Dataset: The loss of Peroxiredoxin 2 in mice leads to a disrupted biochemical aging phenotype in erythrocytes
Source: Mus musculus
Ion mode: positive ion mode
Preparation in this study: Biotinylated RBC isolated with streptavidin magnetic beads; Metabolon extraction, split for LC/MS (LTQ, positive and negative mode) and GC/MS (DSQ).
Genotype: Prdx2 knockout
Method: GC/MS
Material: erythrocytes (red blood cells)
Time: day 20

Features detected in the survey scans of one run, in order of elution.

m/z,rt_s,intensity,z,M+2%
329.1,920,7.9e4,-,-
340.2,921,1.3e5,-,-
57.3,921,6.5e4,-,-
279.7,921,1.2e5,-,-
133.3,921,2.0e5,-,-
489.3,921,7.7e4,-,-
338.9,921,6.5e4,-,-
205.8,921,1.9e5,-,-
328.0,921,7.3e4,-,-
429.2,922,2.3e5,-,-
278.4,922,6.8e4,-,-
95.3,922,9.3e4,-,-
161.0,922,8.2e4,-,-
77.0,922,7.8e4,-,-
219.0,922,1.0e5,-,-
210.0,922,6.5e4,-,-
280.3,923,1.1e5,-,-
220.6,923,1.0e5,-,-
222.2,923,7.5e4,-,-
190.7,923,1.5e5,-,-
204.4,923,1.1e5,-,-
119.1,923,9.8e4,-,-
223.1,923,7.0e4,-,-
401.1,923,9.8e4,1,-
163.0,923,8.8e4,-,-
132.2,923,6.7e4,-,-
340.5,924,2.0e5,-,-
295.2,924,9.8e4,-,-
324.7,924,1.2e5,-,-
145.1,924,7.7e4,-,-
265.8,924,7.6e4,-,-
203.6,924,6.9e4,-,-
134.1,924,6.4e4,-,-
249.0,924,1.2e5,1,-
339.1,924,6.7e4,-,-
328.2,924,7.1e4,-,-
357.2,924,6.5e4,-,-
203.9,924,9.6e4,-,-
129.1,924,7.8e4,-,-
354.9,925,1.9e5,-,-
146.1,925,1.0e5,-,-
250.8,925,8.0e4,-,-
385.1,925,6.6e4,-,-
269.1,926,9.1e4,1,-
278.9,926,9.1e4,-,-
340.0,926,9.8e4,-,-
398.8,926,7.6e4,-,-
204.9,926,1.2e5,-,-
503.3,926,6.8e4,1,-
121.0,926,6.4e4,-,-
415.2,926,1.3e5,-,-
190.2,926,6.4e4,-,-
343.9,927,6.3e4,-,-
253.2,927,9.6e4,-,-
279.2,927,9.2e4,-,-
268.1,927,8.4e4,-,-
222.4,927,7.1e4,-,-
324.5,927,7.9e4,-,-
238.9,927,7.3e4,-,-
146.7,927,2.0e5,-,-
72.1,927,1.3e5,-,-
195.1,927,8.1e4,-,-
220.7,927,7.2e4,-,-
59.0,928,6.3e4,-,-
105.2,928,6.3e4,-,-
71.1,928,6.9e4,-,-
188.7,928,6.7e4,-,-
179.2,928,7.0e4,-,-
339.0,929,8.3e4,-,-
176.3,929,6.9e4,-,-
279.8,929,9.9e4,-,-
416.3,929,6.3e4,-,-
326.1,930,1.3e5,-,-
415.2,930,1.1e5,-,-
339.0,930,9.1e4,-,-
399.2,930,7.7e4,-,-
284.1,931,8.1e4,-,-
417.1,931,6.5e4,-,-
146.2,931,1.3e5,-,-
222.2,931,8.7e4,-,-
97.2,931,6.3e4,-,-
194.2,931,8.7e4,-,-
313.2,931,8.2e4,-,-
96.7,931,1.2e5,-,-
204.0,931,8.5e4,-,-
131.2,931,7.0e4,-,-
91.1,932,6.6e4,-,-
416.1,932,8.1e4,-,-
87.1,932,7.2e4,-,-
239.0,932,7.5e4,-,-
340.3,932,1.1e5,-,-
95.1,932,8.5e4,-,-
354.7,933,1.2e5,-,-
146.3,933,8.0e4,-,-
324.3,933,6.4e4,-,-
251.1,933,1.3e5,-,-
190.3,933,6.7e4,-,-
205.8,933,2.2e5,-,-
431.1,933,7.1e4,-,-
197.2,933,6.6e4,-,-
223.2,933,6.4e4,-,-
280.2,934,1.1e5,-,-
266.0,934,8.0e4,-,-
219.2,934,6.3e4,-,-
328.0,934,8.6e4,-,-
210.3,934,8.2e4,-,-
250.6,934,7.2e4,-,-
190.7,934,2.0e5,-,-
146.7,935,2.7e5,-,-
430.2,935,1.1e5,-,-
59.1,935,9.0e4,-,-
356.5,935,6.6e4,-,-
176.6,935,1.1e5,-,-
357.1,935,6.9e4,-,-
189.8,935,7.8e4,-,-
311.0,935,6.8e4,-,-
132.3,936,8.1e4,-,-
428.4,936,7.1e4,-,-
210.0,936,1.1e5,-,-
116.5,936,9.3e4,-,-
205.7,936,2.3e5,-,-
192.4,936,2.2e5,-,-
81.1,936,6.6e4,-,-
266.7,937,1.5e5,-,-
149.2,937,1.2e5,-,-
329.2,937,6.6e4,-,-
204.7,937,1.2e5,-,-
328.3,937,7.0e4,-,-
253.3,937,6.3e4,-,-
253.0,938,7.2e4,-,-
299.2,938,7.0e4,-,-
343.1,938,1.6e5,1,-
95.2,938,1.0e5,-,-
115.4,938,7.3e4,-,-
148.1,938,1.8e5,-,-
118.6,939,6.8e4,-,-
115.0,939,6.4e4,-,-
95.7,939,1.3e5,-,-
197.0,939,9.3e4,-,-
204.0,939,8.4e4,-,-
223.1,939,9.1e4,-,-
71.9,940,8.4e4,-,-
205.1,940,1.8e5,-,-
328.3,940,8.0e4,-,-
146.0,940,7.3e4,-,-
284.2,940,6.8e4,-,-
97.1,940,9.2e4,-,-
414.9,940,7.3e4,-,-
265.1,941,2.1e5,-,-
399.2,941,9.2e4,-,-
103.0,941,7.9e4,-,-
205.3,941,1.9e5,-,-
163.1,941,9.9e4,-,-
179.1,941,9.1e4,-,-
67.2,941,9.7e4,-,-
189.1,941,6.8e4,-,-
210.1,941,1.0e5,-,-
65.1,941,6.5e4,-,-
145.2,942,6.7e4,-,-
177.3,942,6.4e4,-,-
134.5,942,6.9e4,-,-
135.5,942,6.7e4,-,-
280.2,942,1.2e5,-,-
95.4,942,6.5e4,-,-
340.2,942,9.6e4,-,-
132.2,942,8.9e4,-,-
253.1,942,8.5e4,-,-
91.0,942,6.4e4,-,-
146.6,943,1.8e5,-,-
429.2,943,2.2e5,-,-
177.0,943,1.3e5,-,-
190.3,943,1.1e5,-,-
197.2,943,1.1e5,-,-
194.2,943,7.8e4,-,-
179.2,943,7.1e4,-,-
252.3,943,6.7e4,-,-
195.0,943,8.9e4,-,-
279.3,943,7.0e4,-,-
324.6,943,8.6e4,-,-
165.0,943,6.7e4,-,-
118.8,944,1.1e5,-,-
121.0,944,6.9e4,-,-
415.1,944,1.3e5,-,-
204.4,944,8.4e4,-,-
279.0,944,7.2e4,-,-
311.1,944,9.0e4,-,-
119.1,944,1.2e5,-,-
503.5,944,7.4e4,1,-
148.1,945,1.6e5,-,-
264.7,945,1.1e5,-,-
339.0,945,7.3e4,-,-
97.2,945,6.7e4,-,-
327.2,945,1.9e5,-,-
134.1,945,7.6e4,-,-
283.1,945,2.9e5,-,-
203.9,945,1.1e5,-,-
71.6,946,8.7e4,-,-
355.1,946,2.2e5,-,-
71.1,946,7.7e4,-,-
203.3,946,7.6e4,-,-
222.2,946,7.4e4,-,-
219.1,946,6.5e4,-,-
344.1,946,6.7e4,1,27
269.1,947,7.5e4,-,-
93.2,947,6.9e4,-,-
402.0,947,6.6e4,-,-
278.8,947,7.9e4,-,-
202.6,947,6.6e4,-,-
295.1,947,6.7e4,-,-
357.2,947,6.3e4,-,-
97.1,947,6.9e4,-,-
249.1,948,1.2e5,-,-
284.2,948,7.4e4,-,-
403.2,948,7.0e4,-,-
66.2,948,6.8e4,-,-
295.0,948,7.3e4,-,-
343.1,948,1.6e5,-,-
210.2,948,8.6e4,-,-
205.7,949,1.9e5,-,-
279.9,949,1.0e5,-,-
328.0,949,7.6e4,-,-
203.1,949,1.0e5,-,-
148.8,949,7.4e4,-,-
149.1,950,1.5e5,-,-
250.6,950,9.2e4,-,-
145.2,950,8.6e4,-,-
414.6,950,6.4e4,-,-
430.1,950,1.4e5,-,-
145.9,950,8.4e4,-,-
279.2,950,8.3e4,-,-
223.1,951,6.4e4,-,-
135.1,951,1.4e5,1,-
163.0,951,7.6e4,-,-
223.3,951,6.6e4,-,-
203.6,951,1.0e5,-,-
165.1,951,9.4e4,-,-
121.1,951,8.8e4,-,-
339.7,951,8.4e4,-,-
222.4,951,7.4e4,-,-
357.1,952,9.5e4,-,-
95.3,952,7.8e4,-,-
326.1,952,1.4e5,-,-
210.1,952,1.2e5,-,-
503.3,952,7.4e4,-,-
279.6,952,9.8e4,-,-
205.3,953,1.6e5,-,-
280.3,953,1.3e5,-,-
268.0,953,6.3e4,-,-
146.3,953,1.1e5,-,-
179.1,953,1.0e5,-,-
312.4,953,8.2e4,-,-
339.1,953,6.8e4,-,-
222.1,953,6.8e4,-,-
253.1,953,9.8e4,-,-
268.2,953,9.4e4,-,-
195.1,953,7.8e4,-,-
401.3,953,7.1e4,-,-
489.3,953,6.8e4,-,-
197.1,954,1.0e5,-,-
128.1,954,6.5e4,-,-
129.1,954,1.4e5,1,-
131.3,954,1.2e5,-,-
264.7,954,9.6e4,-,-
284.2,954,7.8e4,-,-
339.7,954,7.8e4,-,-
239.1,954,6.9e4,-,-
251.1,955,1.1e5,-,-
266.1,955,1.1e5,-,-
71.2,955,7.3e4,-,-
204.2,955,1.2e5,-,-
114.7,955,6.7e4,-,-
399.2,955,6.5e4,-,-
280.1,955,1.1e5,-,-
87.3,955,7.0e4,-,-
265.1,955,2.0e5,-,-
194.2,955,8.9e4,-,-
340.7,956,2.7e5,-,-
96.1,956,2.5e5,-,-
115.1,956,7.4e4,-,-
103.1,956,7.4e4,-,-
77.0,956,7.7e4,-,-
326.2,956,9.9e4,-,-
340.1,956,9.3e4,-,-
293.0,956,6.6e4,-,-
190.2,957,9.5e4,-,-
647.7,957,9.3e4,-,-
176.5,957,6.9e4,-,-
91.2,957,6.5e4,-,-
95.0,957,6.5e4,-,-
57.1,957,7.5e4,-,-
192.1,957,1.7e5,-,-
204.5,957,9.7e4,-,-
251.2,957,7.9e4,-,-
219.1,957,7.5e4,-,-
313.8,957,6.6e4,-,-
291.2,957,6.3e4,-,-
269.1,958,7.3e4,-,-
119.0,958,1.0e5,-,-
324.4,958,8.3e4,-,-
145.3,958,7.0e4,-,-
431.1,958,6.9e4,-,-
283.3,958,2.5e5,-,-
354.8,958,1.4e5,-,-
339.2,958,8.2e4,-,-
97.2,958,7.9e4,-,-
220.2,958,7.9e4,-,-
344.2,958,6.7e4,-,-
89.1,958,6.4e4,-,-
146.5,959,1.6e5,-,-
59.1,959,1.1e5,-,-
295.2,959,8.8e4,-,-
102.7,959,8.5e4,-,-
309.3,959,2.4e5,-,-
415.1,959,1.3e5,1,-
399.2,959,6.4e4,-,-
340.4,960,1.4e5,-,-
117.1,960,1.1e5,-,-
265.7,960,6.3e4,-,-
280.3,960,1.2e5,-,-
310.3,960,9.2e4,-,-
146.3,960,1.4e5,-,-
195.1,960,8.8e4,-,-
339.0,960,7.3e4,-,-
206.0,961,2.8e5,-,-
239.1,961,8.5e4,-,-
55.1,961,8.2e4,-,-
310.6,961,6.7e4,-,-
210.1,961,1.1e5,-,-
132.2,961,8.2e4,-,-
134.1,961,7.1e4,-,-
189.0,961,7.0e4,-,-
278.9,961,7.0e4,-,-
356.1,962,8.5e4,-,-
223.2,962,7.8e4,-,-
131.1,962,6.9e4,-,-
145.9,962,6.8e4,-,-
264.4,962,6.5e4,-,-
249.0,963,1.1e5,-,-
400.5,963,7.2e4,-,-
145.0,963,6.3e4,-,-
190.2,963,9.6e4,-,-
328.1,963,9.0e4,-,-
431.2,963,8.8e4,-,-
194.2,963,8.2e4,-,-
385.0,964,6.8e4,1,-
96.7,964,9.6e4,-,-
248.9,964,8.8e4,-,-
266.2,965,1.0e5,-,-
313.3,965,7.0e4,-,-
355.8,965,6.4e4,-,-
149.1,965,1.2e5,-,-
145.5,965,7.2e4,-,-
269.1,965,8.9e4,-,-
91.1,965,6.7e4,-,-
324.7,965,1.2e5,-,-
415.2,965,1.2e5,1,-
279.7,965,9.0e4,-,-
163.1,965,7.2e4,-,-
69.2,965,6.9e4,-,-
203.4,965,6.7e4,-,-
205.2,966,1.8e5,-,-
503.1,966,6.8e4,-,-
103.0,966,7.9e4,-,-
253.3,966,6.5e4,-,-
189.1,966,6.4e4,-,-
211.1,967,6.6e4,-,-
356.2,967,7.2e4,-,-
134.1,967,7.6e4,-,-
179.1,967,9.1e4,-,-
268.2,968,7.0e4,-,-
269.0,968,6.4e4,-,-
339.2,968,7.8e4,-,-
145.1,968,1.0e5,-,-
253.1,968,9.8e4,-,-
237.0,968,8.7e4,-,-
311.0,968,7.0e4,-,-
416.2,969,9.2e4,-,-
161.0,969,6.8e4,-,-
431.2,969,7.0e4,-,-
197.1,969,1.0e5,-,-
401.0,969,8.4e4,-,-
204.9,970,1.8e5,-,-
96.9,970,8.6e4,-,-
269.1,970,8.4e4,-,-
72.1,970,1.7e5,-,-
249.1,970,1.1e5,-,-
266.7,970,9.2e4,-,-
354.9,970,1.8e5,-,-
220.5,970,9.6e4,-,-
222.1,970,6.3e4,-,-
205.9,971,2.6e5,-,-
295.1,971,7.2e4,-,-
248.8,971,7.7e4,-,-
132.4,971,1.2e5,-,-
95.2,971,9.0e4,-,-
145.0,972,9.2e4,-,-
428.7,972,8.0e4,-,-
251.2,972,1.2e5,-,-
343.4,973,1.4e5,-,-
249.0,973,1.1e5,-,-
